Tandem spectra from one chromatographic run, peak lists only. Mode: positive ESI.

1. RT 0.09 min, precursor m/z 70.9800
mzs = np.array([70.9812, 71.0502, 71.0947])
intensities = np.array([23, 100, 1])

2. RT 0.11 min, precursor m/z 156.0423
mzs = np.array([84.9565, 89.9719, 89.9965, 90.0138, 95.0065, 96.0111, 96.9658, 96.9953, 119.9675, 120.9538, 121.0131, 138.9639, 156.0432])
intensities = np.array([66, 100, 13, 7, 35, 34, 83, 68, 21, 94, 4, 31, 82])

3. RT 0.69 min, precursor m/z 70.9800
mzs = np.array([64.0037, 70.9805])
intensities = np.array([12, 100])

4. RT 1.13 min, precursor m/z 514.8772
mzs = np.array([82.9407, 82.9539, 90.9766, 98.9196, 104.9117, 106.9491, 158.9659, 159.0064, 159.1242, 164.9283, 174.9375, 191.0810, 205.2338, 226.9514, 242.9269, 242.9491, 243.7926, 243.9310, 254.9029, 322.8886, 322.9571, 332.8496, 421.7934, 438.8722, 448.8327, 486.8127])
intensities = np.array([13, 4, 84, 13, 2, 100, 86, 4, 4, 12, 38, 23, 35, 48, 37, 10, 4, 20, 5, 35, 3, 30, 15, 8, 11, 61])

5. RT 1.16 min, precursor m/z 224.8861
mzs = np.array([98.9187, 164.9313, 174.7902, 224.8863])
intensities = np.array([14, 77, 5, 100])

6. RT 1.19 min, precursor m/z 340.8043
mzs = np.array([96.9213, 164.9254, 212.8344, 214.8405, 222.8665, 222.8885, 223.0286, 224.8884, 272.7921, 302.8307, 304.8296, 305.8349, 340.8033])
intensities = np.array([12, 5, 5, 4, 7, 13, 2, 17, 7, 12, 50, 2, 100])

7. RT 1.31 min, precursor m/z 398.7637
mzs = np.array([164.9311, 175.1771, 218.8705, 244.8698, 278.8776, 280.8504, 282.8414, 324.8349, 340.8011, 341.6966, 360.8168, 361.4424, 362.7863, 363.0262, 398.7620])
intensities = np.array([3, 1, 3, 4, 2, 8, 3, 1, 2, 1, 4, 1, 21, 4, 100])

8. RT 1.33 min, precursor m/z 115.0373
mzs = np.array([69.0435, 69.0731])
intensities = np.array([100, 5])

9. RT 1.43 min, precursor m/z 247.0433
mzs = np.array([82.9435, 83.0226, 83.0482, 104.1084, 187.0574, 229.0325, 247.0439])
intensities = np.array([16, 21, 2, 48, 8, 13, 100])

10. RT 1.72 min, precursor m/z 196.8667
mzs = np.array([80.9478, 98.9841, 178.8620, 178.9317, 196.8658])
intensities = np.array([79, 100, 5, 2, 40])

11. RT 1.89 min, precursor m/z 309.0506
mzs = np.array([56.9637, 80.9488, 100.9906, 128.9868, 135.0030, 145.0189, 146.9966, 155.0045, 164.9769, 173.0121, 174.9919, 187.8592, 190.9936, 201.0081, 210.9865, 218.9303, 219.0166, 236.9387])
intensities = np.array([10, 2, 23, 75, 40, 3, 6, 5, 5, 100, 18, 3, 3, 18, 4, 6, 21, 3])

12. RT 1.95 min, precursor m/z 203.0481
mzs = np.array([60.0835, 85.0136, 85.0266, 94.9991, 95.0303, 100.0769, 113.0207, 113.0556, 121.0148, 129.0399, 134.9980, 139.0234, 145.0503, 157.0347, 167.0138, 203.0489])
intensities = np.array([12, 46, 32, 57, 40, 45, 79, 3, 27, 42, 28, 41, 20, 100, 8, 12])

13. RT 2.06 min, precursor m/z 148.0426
mzs = np.array([55.9315, 58.0192, 58.0395, 58.0590, 58.9939, 69.9830, 80.9519, 84.0456, 85.0075, 86.9902, 87.0102, 88.0360, 102.0386, 102.0565, 102.0770, 104.9977, 131.0146])
intensities = np.array([43, 63, 5, 3, 100, 21, 5, 12, 49, 75, 6, 19, 45, 7, 2, 14, 33])

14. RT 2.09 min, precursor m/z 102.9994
mzs = np.array([56.9627, 57.0688, 70.9785, 72.0812, 74.0974, 75.0985, 84.9600])
intensities = np.array([2, 3, 11, 3, 3, 4, 100])

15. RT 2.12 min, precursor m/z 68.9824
mzs = np.array([60.1958, 68.9813])
intensities = np.array([3, 100])

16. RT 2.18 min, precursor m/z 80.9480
mzs = np.array([80.9480, 80.9741, 81.0173, 81.0700])
intensities = np.array([100, 28, 19, 1])

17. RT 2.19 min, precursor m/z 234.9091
mzs = np.array([80.9494, 136.9346, 137.1332, 184.8753, 184.9421, 193.9020, 193.9758, 196.9746, 216.8667, 216.8965, 216.9401, 216.9573, 234.9097])
intensities = np.array([11, 7, 15, 21, 6, 49, 2, 24, 68, 41, 11, 10, 100])

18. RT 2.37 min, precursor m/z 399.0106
mzs = np.array([112.8941, 115.0064, 124.9923, 150.9683, 163.9757, 168.9812, 169.0358, 186.9925, 192.0085, 206.0631, 206.9833, 212.9711, 212.9965, 224.0039, 224.9965, 230.9787, 232.8324, 238.9216, 250.0130, 267.0050, 293.0212, 294.9985, 308.0232, 318.9989, 334.9688, 361.0205, 362.9022, 381.0285])
intensities = np.array([11, 4, 25, 5, 14, 68, 6, 32, 5, 6, 100, 4, 4, 13, 11, 4, 4, 4, 6, 29, 28, 5, 4, 8, 6, 10, 4, 12])

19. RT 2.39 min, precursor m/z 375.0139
mzs = np.array([140.9024, 163.9807, 169.0354, 169.0608, 191.0185, 206.9836, 233.9923, 239.9554, 248.9542, 252.9317, 260.8329, 274.9820, 284.8493, 284.8842, 286.9922, 288.9983, 290.9234, 302.9326, 304.0127, 304.9911, 312.0102, 313.9971, 316.9448, 328.9586, 332.0056, 356.9415, 357.9833, 375.0097])
intensities = np.array([6, 4, 24, 6, 4, 100, 10, 12, 6, 4, 5, 7, 10, 5, 4, 20, 5, 10, 8, 10, 10, 7, 7, 21, 77, 8, 16, 19])

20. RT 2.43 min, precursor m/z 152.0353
mzs = np.array([53.0130, 58.0640, 59.0737, 68.9798, 74.9281, 81.0062, 81.0458, 91.0524, 96.0194, 110.0364, 118.0637, 120.9481])
intensities = np.array([18, 35, 100, 19, 5, 54, 3, 27, 33, 24, 23, 10])

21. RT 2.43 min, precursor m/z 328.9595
mzs = np.array([80.9469, 98.9760, 123.0545, 124.9903, 136.9311, 167.0157, 168.9787, 169.0376, 186.9907, 194.9760, 212.9957, 220.9281, 222.8818, 224.9476, 233.9556, 234.9804, 254.8292, 264.9381, 266.9558, 273.9205, 285.6969, 290.9736, 294.9401, 310.9432])
intensities = np.array([11, 8, 6, 8, 100, 6, 11, 6, 7, 2, 5, 6, 2, 3, 3, 7, 4, 2, 6, 4, 2, 8, 4, 4])

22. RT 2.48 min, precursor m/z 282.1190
mzs = np.array([125.9328, 150.0777, 193.9128, 210.2068, 232.8534, 237.0087, 246.7857, 246.8288, 247.9817, 250.9071, 263.8801, 263.9302, 264.0461, 264.7842, 264.8424, 264.8724, 264.9430, 265.0726, 278.1719, 282.1204])
intensities = np.array([1, 5, 4, 2, 1, 1, 3, 3, 4, 2, 10, 6, 5, 2, 7, 3, 16, 1, 1, 100])

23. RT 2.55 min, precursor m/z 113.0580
mzs = np.array([68.9809, 75.0029, 76.9282, 81.0532, 84.9574, 87.9890, 94.9774, 95.0044, 113.0582])
intensities = np.array([7, 4, 4, 4, 9, 9, 5, 7, 100])

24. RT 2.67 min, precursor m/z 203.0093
mzs = np.array([61.0387, 61.0544, 62.0582, 74.9319, 75.0032, 76.9269, 80.9474, 82.9484, 104.9605, 108.0391, 108.0535, 122.9680, 136.9322, 138.9628, 138.9867, 139.0075, 140.9316, 152.9518, 152.9800, 158.9135, 166.9557, 167.1518, 167.1675, 170.8490, 170.9896, 184.8328, 185.0447, 203.0055])
intensities = np.array([50, 9, 77, 81, 12, 36, 92, 43, 50, 27, 5, 80, 78, 24, 63, 11, 25, 49, 65, 29, 34, 90, 23, 36, 19, 37, 28, 100])

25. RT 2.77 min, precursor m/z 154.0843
mzs = np.array([63.9277, 74.9320, 111.0302, 118.9185, 123.9516, 134.9418, 136.9299])
intensities = np.array([5, 13, 20, 30, 5, 14, 100])

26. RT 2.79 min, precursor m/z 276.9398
mzs = np.array([84.9609, 92.9747, 121.0398, 124.9912, 136.9330, 139.9727, 140.9853, 141.0141, 158.9130, 158.9867, 162.9376, 176.9217, 190.9870, 196.9434, 198.8562, 201.0835, 204.9057, 212.9829, 214.7914, 223.0118, 224.0516, 226.8875, 230.8900, 230.9059, 230.9867, 240.8867, 244.9100, 258.9299])
intensities = np.array([9, 7, 5, 48, 9, 17, 8, 6, 100, 14, 19, 29, 8, 11, 12, 17, 14, 9, 10, 10, 6, 9, 19, 21, 12, 7, 6, 18])

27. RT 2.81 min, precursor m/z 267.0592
mzs = np.array([62.9815, 84.9595, 135.0171, 136.9333, 184.8365, 188.9330, 188.9834, 202.9092, 212.9258, 221.0302, 230.9536, 238.8966, 247.0472, 267.0611])
intensities = np.array([70, 48, 15, 100, 21, 90, 4, 42, 51, 83, 14, 56, 42, 50])

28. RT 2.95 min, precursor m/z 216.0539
mzs = np.array([56.9640, 84.9600, 86.0969, 88.0744, 92.9923, 101.9843, 109.0306, 114.9212, 115.1080, 118.9203, 124.0059, 124.0420, 126.0611, 152.0440, 153.0205, 153.9076, 155.8085, 170.0478, 170.1043, 179.8811, 183.9640])
intensities = np.array([17, 59, 4, 35, 11, 14, 7, 9, 5, 18, 12, 28, 4, 12, 21, 24, 4, 100, 3, 12, 12])

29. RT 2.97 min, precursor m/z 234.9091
mzs = np.array([113.0592, 184.8992, 198.1139, 198.8607, 207.1245, 214.8617, 216.8608, 216.9416, 216.9884, 234.9071])
intensities = np.array([6, 6, 6, 1, 10, 2, 8, 7, 15, 100])

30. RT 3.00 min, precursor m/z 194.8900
mzs = np.array([74.0466, 98.9827, 106.9547, 130.9635, 135.0463, 148.9993, 149.0202, 162.9549, 166.8613, 176.8649, 176.9343, 176.9633, 176.9873, 177.0213, 178.8719, 194.8891])
intensities = np.array([1, 11, 3, 9, 2, 5, 7, 11, 4, 6, 2, 8, 3, 7, 6, 100])

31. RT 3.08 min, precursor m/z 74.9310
mzs = np.array([56.9638, 74.9315])
intensities = np.array([1, 100])

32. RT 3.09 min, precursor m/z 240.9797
mzs = np.array([142.9485, 142.9818, 181.0126, 181.8864, 202.9249, 204.8879, 208.9475, 215.9280, 220.9099, 222.9197, 240.9793])
intensities = np.array([49, 1, 22, 1, 15, 20, 7, 5, 4, 5, 100])

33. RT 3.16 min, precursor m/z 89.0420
mzs = np.array([56.9398, 57.0143, 57.0686, 59.0310, 60.9867, 84.9619, 89.0404])
intensities = np.array([8, 3, 8, 100, 18, 4, 19])

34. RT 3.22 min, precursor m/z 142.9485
mzs = np.array([110.9463, 110.9781, 114.9853, 115.0862, 124.9367, 125.0027, 142.9478])
intensities = np.array([11, 9, 3, 3, 6, 4, 100])

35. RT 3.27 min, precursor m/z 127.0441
mzs = np.array([54.9463, 68.9935, 70.9807, 76.9267, 84.9562, 90.9802, 94.9728, 95.0099, 108.9548, 108.9840, 109.0255, 109.1003, 116.9346])
intensities = np.array([12, 6, 4, 22, 6, 21, 5, 28, 31, 4, 100, 11, 3])

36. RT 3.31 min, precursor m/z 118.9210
mzs = np.array([57.0519, 68.9822, 74.9507, 79.9536, 84.9580, 86.9526, 86.9636, 88.9603, 90.9754, 90.9887, 101.0085, 118.9213])
intensities = np.array([3, 8, 5, 3, 2, 4, 6, 6, 2, 3, 100, 41])

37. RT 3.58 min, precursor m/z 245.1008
mzs = np.array([58.9603, 80.9471, 84.9593, 84.9849, 136.9331, 138.0300, 139.9967, 150.8701, 156.8922, 168.9144, 172.9349, 194.9091, 195.1816, 198.9355, 199.2149, 206.1697, 224.9108, 226.9022, 226.9213, 230.2148, 245.0990])
intensities = np.array([8, 16, 88, 2, 8, 7, 12, 14, 7, 22, 15, 16, 6, 13, 3, 5, 12, 19, 13, 3, 100])

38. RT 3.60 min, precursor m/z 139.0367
mzs = np.array([55.0172, 56.9654, 60.9541, 74.9301, 74.9567, 77.0166, 80.9476, 84.9603, 84.9785, 88.9516, 94.9521, 95.1048, 96.0120, 102.9436, 110.9780, 120.9520, 121.0054, 134.9388, 136.9328])
intensities = np.array([22, 18, 11, 100, 3, 38, 49, 19, 3, 40, 10, 15, 11, 24, 36, 90, 10, 10, 34])

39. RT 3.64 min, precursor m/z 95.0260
mzs = np.array([58.9524, 62.9800, 62.9948, 64.0081, 64.0500, 64.9990, 73.0101, 76.9964, 77.0302, 77.0424, 78.0044, 85.9747, 92.9948, 95.0254])
intensities = np.array([4, 10, 2, 12, 1, 8, 1, 10, 1, 1, 5, 3, 1, 100])

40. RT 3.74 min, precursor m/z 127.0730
mzs = np.array([62.9468, 62.9742, 64.9968, 75.0000, 75.0244, 76.9968, 79.0147, 84.9633, 109.0239, 124.8972])
intensities = np.array([76, 3, 58, 45, 4, 81, 100, 42, 42, 14])

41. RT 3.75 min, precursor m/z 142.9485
mzs = np.array([71.0507, 74.9281, 76.9289, 82.9456, 83.0831, 83.0942, 107.0265, 107.0372, 115.0151, 123.0011, 124.8972, 124.9361, 125.0019, 125.0548, 142.9484])
intensities = np.array([7, 1, 3, 7, 5, 2, 3, 1, 9, 2, 1, 3, 7, 1, 100])

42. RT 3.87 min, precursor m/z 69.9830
mzs = np.array([69.9810, 70.0531, 70.0669])
intensities = np.array([28, 23, 100])

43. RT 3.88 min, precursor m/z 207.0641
mzs = np.array([74.9288, 80.9470, 84.9608, 100.9915, 112.9670, 112.9865, 113.0148, 120.9545, 128.9855, 134.9407, 142.0597, 142.0964, 142.9440, 142.9629, 149.0556, 156.9620, 159.0227, 160.8970, 162.9484, 171.1334, 174.9686, 188.9138, 188.9410])
intensities = np.array([28, 18, 100, 16, 26, 4, 9, 14, 16, 40, 27, 3, 21, 30, 32, 9, 13, 8, 36, 15, 4, 31, 27])

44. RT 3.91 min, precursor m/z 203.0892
mzs = np.array([56.9652, 68.9652, 81.0715, 88.9517, 122.9690, 126.9307, 129.9641, 134.9415, 136.9869, 138.9619, 142.9601, 152.9780, 153.0419, 157.0092, 157.0364, 164.9186, 166.9587, 166.9950, 170.9438, 170.9906, 171.0624, 172.0656, 176.8943, 184.8894, 185.0040, 185.0875, 203.0905])
intensities = np.array([12, 9, 2, 12, 29, 22, 18, 31, 35, 8, 16, 100, 7, 7, 16, 2, 5, 67, 3, 15, 14, 7, 11, 7, 15, 6, 27])

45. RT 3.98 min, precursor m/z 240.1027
mzs = np.array([76.9297, 84.0870, 84.9584, 112.9520, 112.9886, 120.9821, 128.9418, 136.9315, 143.0459, 144.0424, 144.0757, 145.0416, 180.0172, 187.8783, 190.9245, 191.8949, 202.9081, 208.1304, 210.8456, 210.8716, 211.8551, 212.1098, 220.9165, 221.8817, 222.9138, 222.9332, 240.1025])
intensities = np.array([4, 2, 9, 11, 10, 2, 3, 2, 7, 31, 1, 6, 10, 11, 2, 10, 2, 2, 5, 1, 4, 3, 12, 4, 7, 5, 100])

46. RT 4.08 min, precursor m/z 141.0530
mzs = np.array([58.9512, 58.9815, 76.9271, 76.9976, 78.9489, 80.9502, 82.9406, 95.0098, 95.0469, 95.0638, 96.0825, 104.9468, 108.9664, 122.9415, 122.9531, 122.9915, 123.0255, 123.0949])
intensities = np.array([38, 3, 100, 21, 26, 25, 10, 100, 9, 2, 29, 30, 19, 26, 17, 57, 3, 14])

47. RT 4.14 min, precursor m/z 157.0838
mzs = np.array([57.9346, 76.9272, 83.0502, 92.9044, 92.9780, 120.9522, 122.9761, 123.0245, 124.9559, 138.9707, 139.0771, 157.0832])
intensities = np.array([11, 13, 50, 3, 13, 19, 39, 2, 24, 25, 18, 100])

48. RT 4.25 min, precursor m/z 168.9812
mzs = np.array([118.9201, 119.0095, 121.0838, 132.8864, 133.0260, 136.9317, 137.0235, 141.0400, 150.9682, 151.0337, 168.9826])
intensities = np.array([2, 4, 3, 3, 9, 100, 4, 4, 3, 18, 40])

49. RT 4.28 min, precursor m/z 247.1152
mzs = np.array([82.9440, 84.9602, 86.9740, 118.9190, 136.9308, 140.9235, 152.9223, 153.0176, 164.9594, 168.9771, 169.0823, 174.8780, 182.8734, 182.9604, 183.0287, 183.0598, 192.9854, 196.8559, 196.9104, 200.8956, 201.0847, 208.9342, 211.0029, 214.9170, 215.0900, 219.8809, 230.1779, 247.1126])
intensities = np.array([22, 42, 9, 11, 36, 3, 5, 17, 13, 26, 10, 8, 23, 10, 20, 10, 17, 9, 15, 5, 14, 14, 7, 7, 100, 10, 4, 48])

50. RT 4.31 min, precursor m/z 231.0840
mzs = np.array([74.9323, 84.9568, 84.9821, 85.0275, 100.9885, 120.9500, 125.0620, 150.9639, 168.9653, 173.0939, 178.9515, 178.9651, 180.9198, 180.9711, 187.0589, 198.9392, 213.0021, 231.0830])
intensities = np.array([2, 13, 7, 77, 3, 2, 4, 5, 5, 3, 4, 2, 4, 15, 17, 4, 8, 100])

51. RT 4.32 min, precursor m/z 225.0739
mzs = np.array([66.9836, 74.9313, 84.9596, 84.9849, 112.9638, 146.0264, 146.9036, 148.9264, 156.9548, 188.8220, 188.9347, 189.0106, 189.0352, 192.9391, 196.9150, 206.8848, 225.0708])
intensities = np.array([4, 20, 100, 2, 26, 10, 11, 10, 12, 5, 28, 27, 10, 14, 6, 32, 5])

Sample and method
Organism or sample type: Mus musculus
Acquired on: 6545 Q-TOF LC/MS
Sample: latitude and longitude as deposited: 40.00 N, 83.02 W; material: bronchoalveolar lavage fluid; treatment: LPS ARDS plus IL4 engineered EVs; health: ARDS model; extract: chloroform-methanol-water (1:3:1)
Data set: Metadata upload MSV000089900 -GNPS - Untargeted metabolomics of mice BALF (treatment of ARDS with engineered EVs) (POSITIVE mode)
